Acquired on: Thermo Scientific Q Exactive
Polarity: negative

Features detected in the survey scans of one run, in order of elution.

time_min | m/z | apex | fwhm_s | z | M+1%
10.51 | 279.992 | 5.7e4 | 11 | - | -
10.51 | 133.053 | 5.0e4 | 11 | - | -
10.51 | 145.051 | 4.6e4 | 7 | - | -
10.53 | 134.061 | 1.5e5 | 14 | - | -
10.53 | 789.235 | 1.0e5 | 13 | 1 | 40
10.53 | 441.081 | 9.2e4 | 16 | - | -
10.53 | 216.043 | 8.7e4 | 11 | - | -
10.53 | 218.022 | 7.8e4 | 23 | - | -
10.55 | 240.022 | 1.2e5 | 17 | - | -
10.55 | 417.060 | 7.2e4 | 11 | - | -
10.55 | 278.035 | 4.9e4 | 16 | - | -
10.58 | 87.045 | 3.6e5 | 193 | - | -
10.58 | 263.073 | 1.9e5 | 17 | - | -
10.58 | 356.029 | 1.8e5 | 16 | - | -
10.58 | 278.001 | 1.0e5 | 21 | - | -
10.58 | 608.160 | 8.2e4 | 18 | 1 | 31
10.58 | 186.103 | 6.5e4 | 108 | - | -
10.58 | 72.009 | 5.2e4 | 64 | - | -
10.60 | 427.086 | 9.8e4 | 23 | - | -
10.60 | 421.078 | 7.1e4 | 18 | - | -
10.60 | 468.100 | 5.7e4 | 17 | - | -
10.62 | 284.052 | 2.8e5 | 31 | - | -
10.62 | 196.994 | 1.4e5 | 70 | - | -
10.62 | 344.073 | 9.5e4 | 28 | - | -
10.62 | 198.954 | 6.6e4 | 87 | - | -
10.65 | 115.004 | 1.1e5 | 10 | - | -
10.65 | 94.951 | 5.8e4 | 13 | - | -
10.65 | 260.007 | 5.1e4 | 28 | - | -
10.67 | 245.043 | 3.5e5 | 9 | - | -
10.67 | 242.041 | 1.2e5 | 27 | - | -
10.67 | 156.998 | 6.1e4 | 107 | - | -
10.67 | 173.957 | 4.3e4 | 73 | - | -
10.70 | 420.105 | 6.8e4 | 13 | - | -
10.70 | 95.010 | 5.7e4 | 16 | - | -
10.70 | 324.044 | 5.3e4 | 27 | - | -
10.70 | 232.979 | 5.0e4 | 74 | - | -
10.72 | 159.066 | 7.0e4 | 21 | - | -
10.72 | 96.985 | 4.5e4 | 74 | - | -
10.74 | 85.029 | 1.4e5 | 75 | - | -
10.74 | 560.165 | 4.4e4 | 11 | - | -
10.77 | 308.013 | 1.4e5 | 27 | - | -
10.77 | 86.025 | 7.5e4 | 83 | - | -
10.77 | 141.092 | 5.6e4 | 138 | - | -
10.79 | 179.990 | 1.1e5 | 16 | - | -
10.79 | 379.091 | 6.9e4 | 14 | - | -
10.79 | 348.005 | 4.8e4 | 28 | - | -
10.81 | 101.061 | 4.0e5 | 65 | - | -
10.81 | 172.142 | 3.9e4 | 77 | - | -
10.84 | 95.980 | 2.3e5 | 50 | - | -
10.84 | 155.108 | 4.1e4 | 205 | - | -
10.86 | 126.905 | 4.4e5 | 70 | - | -
10.86 | 120.016 | 8.5e4 | 68 | - | -
10.86 | 534.151 | 7.9e4 | 18 | - | -
10.86 | 274.061 | 7.6e4 | 18 | - | -
10.88 | 255.133 | 4.2e5 | 10 | 1 | 15
10.88 | 76.970 | 4.1e5 | 75 | - | -
10.88 | 123.902 | 3.7e5 | 18 | - | -
10.88 | 212.060 | 3.6e5 | 15 | - | -
10.88 | 349.092 | 3.5e5 | 11 | 1 | 10
10.88 | 292.034 | 3.4e5 | 15 | 1 | 12
10.88 | 200.054 | 2.2e5 | 18 | 1 | 6
10.88 | 233.151 | 1.7e5 | 10 | - | -
10.88 | 125.899 | 1.4e5 | 14 | - | -
10.88 | 258.083 | 9.4e4 | 20 | - | -
10.88 | 190.040 | 7.2e4 | 17 | - | -
10.88 | 265.148 | 7.1e4 | 17 | - | -
10.88 | 161.045 | 6.6e4 | 15 | - | -
10.88 | 134.973 | 6.3e4 | 43 | - | -
10.88 | 222.016 | 6.3e4 | 21 | - | -
10.88 | 319.128 | 6.0e4 | 13 | - | -
10.88 | 258.921 | 5.1e4 | 40 | - | -
10.88 | 300.000 | 4.3e4 | 7 | - | -
10.91 | 289.070 | 1.5e5 | 11 | - | -
10.91 | 85.029 | 1.5e5 | 132 | - | -
10.91 | 225.015 | 1.2e5 | 20 | - | -
10.91 | 232.012 | 1.0e5 | 17 | - | -
10.91 | 132.868 | 1.0e5 | 18 | - | -
10.91 | 232.050 | 7.9e4 | 14 | - | -
10.91 | 238.067 | 7.5e4 | 15 | - | -
10.91 | 121.014 | 6.9e4 | 53 | - | -
10.91 | 127.897 | 6.7e4 | 15 | - | -
10.91 | 254.107 | 6.5e4 | 8 | - | -
10.91 | 214.049 | 6.3e4 | 20 | - | -
10.91 | 291.066 | 6.0e4 | 13 | - | -
10.91 | 134.865 | 5.6e4 | 20 | - | -
10.91 | 213.015 | 5.5e4 | 41 | - | -
10.91 | 262.028 | 5.2e4 | 18 | - | -
10.91 | 134.866 | 5.0e4 | 15 | - | -
10.91 | 147.946 | 5.0e4 | 17 | - | -
10.91 | 98.949 | 4.5e4 | 42 | - | -
10.91 | 122.993 | 3.9e4 | 23 | - | -
10.93 | 125.900 | 1.7e5 | 18 | - | -
10.93 | 130.134 | 1.7e5 | 25 | - | -
10.93 | 122.025 | 6.2e4 | 51 | - | -
10.93 | 120.020 | 5.9e4 | 71 | - | -
10.93 | 222.937 | 4.0e4 | 27 | - | -
10.93 | 174.030 | 3.8e4 | 20 | - | -
10.95 | 101.061 | 4.2e5 | 29 | 1 | 8
10.95 | 114.056 | 7.2e4 | 18 | - | -
10.95 | 114.937 | 6.2e4 | 15 | - | -
10.95 | 225.052 | 4.9e4 | 28 | - | -
10.95 | 164.035 | 4.7e4 | 64 | - | -
10.95 | 92.928 | 3.9e4 | 18 | - | -
10.98 | 112.052 | 2.9e5 | 44 | - | -
10.98 | 116.972 | 8.6e4 | 38 | - | -
10.98 | 119.947 | 8.5e4 | 53 | - | -
10.98 | 122.022 | 7.7e4 | 25 | - | -
10.98 | 74.962 | 4.4e4 | 28 | - | -
10.98 | 160.935 | 3.9e4 | 15 | - | -
11.00 | 100.986 | 1.3e5 | 43 | - | -
11.00 | 180.926 | 4.9e4 | 34 | - | -
11.02 | 157.098 | 9.0e4 | 14 | - | -
11.02 | 80.012 | 4.5e4 | 23 | - | -
11.05 | 95.980 | 2.3e5 | 27 | - | -
11.05 | 155.083 | 1.2e5 | 13 | - | -
11.05 | 166.014 | 7.5e4 | 47 | - | -
11.07 | 172.958 | 4.3e5 | 74 | - | -
11.07 | 181.009 | 3.4e5 | 43 | 1 | 5
11.07 | 154.947 | 2.7e5 | 74 | - | -
11.07 | 211.000 | 8.7e4 | 48 | - | -
11.07 | 182.989 | 6.4e4 | 23 | - | -
11.07 | 141.071 | 4.8e4 | 11 | - | -
11.07 | 95.011 | 4.1e4 | 11 | - | -
11.10 | 131.035 | 2.8e5 | 11 | - | -
11.10 | 116.033 | 2.2e5 | 11 | - | -
11.10 | 176.984 | 9.7e4 | 67 | - | -
11.10 | 166.957 | 4.4e4 | 34 | - | -
11.12 | 144.975 | 8.3e4 | 37 | - | -
11.14 | 143.991 | 7.4e4 | 38 | - | -
11.14 | 94.951 | 7.2e4 | 44 | - | -
11.14 | 286.974 | 5.9e4 | 26 | - | -
11.17 | 96.977 | 1.5e5 | 75 | - | -
11.17 | 183.005 | 1.1e5 | 64 | - | -
11.17 | 294.904 | 5.9e4 | 20 | - | -
11.17 | 204.913 | 5.6e4 | 30 | - | -
11.17 | 122.967 | 4.3e4 | 30 | - | -
11.19 | 188.939 | 1.7e5 | 28 | - | -
11.21 | 204.971 | 2.1e5 | 31 | - | -
11.24 | 228.932 | 1.7e5 | 28 | - | -
11.24 | 270.943 | 1.0e5 | 27 | - | -
11.24 | 95.010 | 6.6e4 | 68 | - | -
11.24 | 101.981 | 5.4e4 | 41 | - | -
11.24 | 140.964 | 4.6e4 | 10 | - | -
11.24 | 94.951 | 4.1e4 | 6 | - | -
11.24 | 310.935 | 3.9e4 | 20 | - | -
11.26 | 162.960 | 2.7e5 | 34 | - | -
11.26 | 246.981 | 9.9e4 | 37 | - | -
11.26 | 142.996 | 7.7e4 | 93 | - | -
11.29 | 136.892 | 1.3e5 | 26 | - | -
11.29 | 145.051 | 1.2e5 | 18 | - | -
11.31 | 195.906 | 6.2e4 | 16 | - | -
11.31 | 135.895 | 4.8e4 | 16 | - | -
11.33 | 236.953 | 8.8e4 | 9 | - | -
11.41 | 106.041 | 4.4e5 | 6 | - | -
11.41 | 131.044 | 3.4e5 | 6 | - | -
11.41 | 117.929 | 2.5e5 | 13 | - | -
11.41 | 475.133 | 1.2e5 | 21 | - | -
11.41 | 140.963 | 9.0e4 | 35 | - | -
11.41 | 288.054 | 6.0e4 | 17 | - | -
11.41 | 236.971 | 6.0e4 | 36 | - | -
11.41 | 107.036 | 5.1e4 | 6 | - | -
11.41 | 132.057 | 4.6e4 | 7 | - | -
11.41 | 88.040 | 4.6e4 | 10 | - | -
11.43 | 283.998 | 4.7e4 | 8 | - | -
11.43 | 225.027 | 4.2e4 | 13 | - | -
11.43 | 381.107 | 4.1e4 | 18 | - | -
11.45 | 359.125 | 3.5e5 | 22 | 1 | 21
11.45 | 92.063 | 2.9e5 | 6 | - | -
11.45 | 207.058 | 2.8e5 | 38 | - | -
11.45 | 116.112 | 2.2e5 | 11 | - | -
11.45 | 185.154 | 1.8e5 | 8 | - | -
11.45 | 72.993 | 1.2e5 | 31 | - | -
11.45 | 130.135 | 1.1e5 | 6 | - | -
11.45 | 219.010 | 9.9e4 | 8 | - | -
11.45 | 141.071 | 7.4e4 | 8 | - | -
11.45 | 128.005 | 5.2e4 | 24 | - | -
11.45 | 517.180 | 4.0e4 | 11 | - | -
11.48 | 145.030 | 3.8e5 | 38 | - | -
11.48 | 283.053 | 4.8e4 | 29 | - | -
11.48 | 144.027 | 4.1e4 | 11 | - | -
11.50 | 94.039 | 2.0e5 | 7 | - | -
11.50 | 269.059 | 8.4e4 | 22 | - | -
11.50 | 266.076 | 5.5e4 | 21 | - | -
11.50 | 206.055 | 4.4e4 | 17 | - | -
11.50 | 452.159 | 3.8e4 | 22 | - | -
11.52 | 145.003 | 9.0e4 | 24 | - | -
11.55 | 221.157 | 1.5e5 | 24 | - | -
11.55 | 130.041 | 9.7e4 | 8 | - | -
11.55 | 248.196 | 7.8e4 | 39 | - | -
11.55 | 250.145 | 5.6e4 | 45 | - | -
11.55 | 328.104 | 5.5e4 | 22 | - | -
11.55 | 137.987 | 4.5e4 | 17 | - | -
11.55 | 376.136 | 3.9e4 | 11 | - | -
11.57 | 76.039 | 4.2e5 | 10 | - | -
11.57 | 357.109 | 2.5e5 | 17 | 1 | 21
11.57 | 71.013 | 1.8e5 | 14 | - | -
11.57 | 131.035 | 1.6e5 | 14 | - | -
11.57 | 185.046 | 1.4e5 | 15 | - | -
11.57 | 251.048 | 1.3e5 | 21 | - | -
11.57 | 343.065 | 8.1e4 | 29 | - | -
